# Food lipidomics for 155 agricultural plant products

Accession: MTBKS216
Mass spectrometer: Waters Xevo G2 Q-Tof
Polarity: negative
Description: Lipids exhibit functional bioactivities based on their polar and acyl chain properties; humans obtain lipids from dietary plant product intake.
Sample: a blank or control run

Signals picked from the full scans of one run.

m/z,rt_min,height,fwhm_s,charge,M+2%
124.049,4.42,3.5e2,5,-,-
485.282,4.43,2.1e2,2,-,-
123.020,4.43,1.5e2,1,-,-
186.854,4.43,1.1e2,2,-,-
187.864,4.44,4.6e2,2,-,-
137.013,4.44,1.7e2,1,-,-
297.872,4.44,1.8e2,2,-,-
134.864,4.44,1.2e2,2,-,-
322.714,4.44,4.8e2,6,-,-
106.040,4.44,2.8e2,2,-,-
130.042,4.44,2.0e2,2,-,-
951.521,4.44,1.4e2,2,-,-
952.513,4.45,2.0e2,3,-,-
164.901,4.46,1.5e2,2,-,-
137.009,4.46,1.3e2,2,-,-
143.867,4.46,2.4e2,2,-,-
201.801,4.47,1.8e2,2,-,-
182.836,4.47,3.4e2,2,-,-
257.818,4.47,3.2e2,1,-,-
697.475,4.47,2.4e2,4,-,-
286.755,4.47,1.9e2,2,-,-
181.938,4.47,1.5e2,2,-,-
255.824,4.47,3.5e2,11,-,-
143.862,4.47,1.7e2,2,-,-
261.894,4.48,3.3e2,1,-,-
141.867,4.48,3.2e2,4,-,-
148.051,4.48,1.7e2,2,-,-
107.023,4.49,2.0e2,2,-,-
168.891,4.50,2.2e2,3,-,-
182.833,4.50,4.8e2,2,-,-
672.472,4.51,2.6e2,3,-,-
174.952,4.51,2.3e2,2,-,-
263.893,4.51,2.1e2,2,-,-
127.050,4.51,1.7e2,2,-,-
696.470,4.51,1.6e2,1,-,-
141.868,4.52,3.1e2,4,-,-
324.713,4.52,2.4e2,4,-,-
259.817,4.53,2.1e2,1,-,-
143.865,4.53,1.9e2,3,-,-
693.445,4.53,4.2e2,4,-,-
257.818,4.54,4.0e2,5,-,-
214.881,4.54,1.9e2,2,-,-
146.962,4.54,2.1e2,2,-,-
123.055,4.54,2.1e2,3,-,-
139.008,4.54,1.9e2,2,-,-
136.048,4.55,2.0e2,2,-,-
106.044,4.56,3.2e2,1,-,-
146.940,4.56,1.5e2,2,-,-
216.908,4.56,3.8e2,7,-,-
124.055,4.56,2.7e2,3,-,-
121.041,4.57,1.6e2,2,-,-
217.850,4.57,1.4e2,2,-,-
321.903,4.57,1.4e2,3,-,-
696.476,4.57,2.0e2,4,-,-
186.855,4.58,2.2e2,3,-,-
130.040,4.59,1.5e2,2,-,-
261.889,4.60,4.0e2,4,-,-
106.040,4.60,2.6e2,4,-,-
121.039,4.60,2.2e2,2,-,-
107.022,4.60,1.5e2,3,-,-
216.904,4.60,1.7e2,3,-,-
168.889,4.60,1.4e2,3,-,-
286.754,4.61,3.4e2,2,-,-
169.873,4.61,1.8e2,2,-,-
691.441,4.61,1.5e2,1,-,-
324.709,4.61,3.8e2,3,-,-
299.863,4.61,2.3e2,4,-,-
143.866,4.62,2.3e2,1,-,-
201.805,4.63,2.6e2,5,-,-
793.437,4.63,3.1e2,1,-,-
137.006,4.63,2.2e2,2,-,-
141.865,4.64,3.0e2,2,-,-
142.883,4.64,4.4e2,5,-,-
110.035,4.64,2.0e2,2,-,-
270.829,4.64,1.6e2,3,-,-
672.482,4.65,1.9e2,2,-,-
216.908,4.65,3.0e2,4,-,-
137.008,4.65,1.8e2,1,-,-
123.054,4.66,3.0e2,2,-,-
134.035,4.66,2.4e2,2,-,-
136.051,4.66,2.2e2,3,-,-
144.880,4.66,4.2e2,3,-,-
141.869,4.66,3.1e2,2,-,-
194.080,4.66,1.2e2,4,-,-
574.502,4.67,2.4e2,2,-,-
113.035,4.67,1.6e2,2,-,-
182.837,4.67,1.5e2,6,-,-
167.878,4.67,2.1e2,2,-,-
142.880,4.68,3.1e2,1,-,-
672.463,4.68,3.5e2,2,-,-
430.619,4.68,3.3e2,1,-,-
261.893,4.68,3.3e2,2,-,-
263.889,4.69,2.7e2,4,-,-
669.459,4.70,1.5e2,2,-,-
322.716,4.70,4.9e2,2,-,-
146.964,4.70,1.5e2,3,-,-
180.923,4.71,1.4e2,2,-,-
107.025,4.71,1.3e2,2,-,-
186.859,4.72,2.0e2,2,-,-
670.448,4.72,2.0e2,3,-,-
